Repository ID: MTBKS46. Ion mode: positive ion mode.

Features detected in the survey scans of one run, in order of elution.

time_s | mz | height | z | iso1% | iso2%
1503 | 321.894 | 1.5e5 | - | - | -
1506 | 170.033 | 4.5e5 | - | - | -
1506 | 156.991 | 4.3e5 | - | - | -
1506 | 154.990 | 3.4e5 | - | - | -
1506 | 112.018 | 3.0e5 | - | - | -
1506 | 202.996 | 2.9e5 | - | - | -
1506 | 174.021 | 2.6e5 | - | - | -
1506 | 149.956 | 1.8e5 | - | - | -
1506 | 1499.237 | 1.5e5 | - | - | -
1506 | 255.232 | 1.5e5 | - | - | -
1509 | 172.977 | 1.7e5 | - | - | -
1512 | 203.085 | 3.2e5 | - | - | -
1512 | 202.016 | 2.8e5 | - | - | -
1512 | 135.102 | 2.2e5 | - | - | -
1512 | 178.991 | 2.2e5 | - | - | -
1512 | 183.078 | 2.1e5 | - | - | -
1512 | 160.989 | 1.4e5 | - | - | -
1515 | 225.091 | 3.8e5 | - | - | -
1515 | 186.058 | 3.6e5 | - | - | -
1515 | 185.985 | 3.1e5 | - | - | -
1515 | 139.987 | 2.4e5 | - | - | -
1515 | 115.964 | 2.0e5 | - | - | -
1519 | 100.510 | 4.8e5 | - | - | -
1519 | 158.525 | 3.7e5 | - | - | -
1519 | 288.032 | 2.8e5 | - | - | -
1519 | 158.986 | 2.2e5 | - | - | -
1519 | 172.956 | 2.2e5 | - | - | -
1519 | 170.534 | 2.2e5 | - | - | -
1519 | 199.013 | 2.1e5 | - | - | -
1519 | 229.141 | 2.0e5 | - | - | -
1519 | 171.099 | 1.5e5 | - | - | -
1522 | 182.985 | 6.4e5 | - | - | -
1522 | 186.981 | 3.8e5 | - | - | -
1522 | 149.519 | 3.1e5 | - | - | -
1522 | 203.971 | 2.7e5 | - | - | -
1522 | 202.996 | 2.4e5 | - | - | -
1522 | 237.185 | 1.8e5 | - | - | -
1525 | 177.992 | 3.1e5 | - | - | -
1525 | 177.033 | 2.4e5 | - | - | -
1525 | 188.054 | 2.3e5 | - | - | -
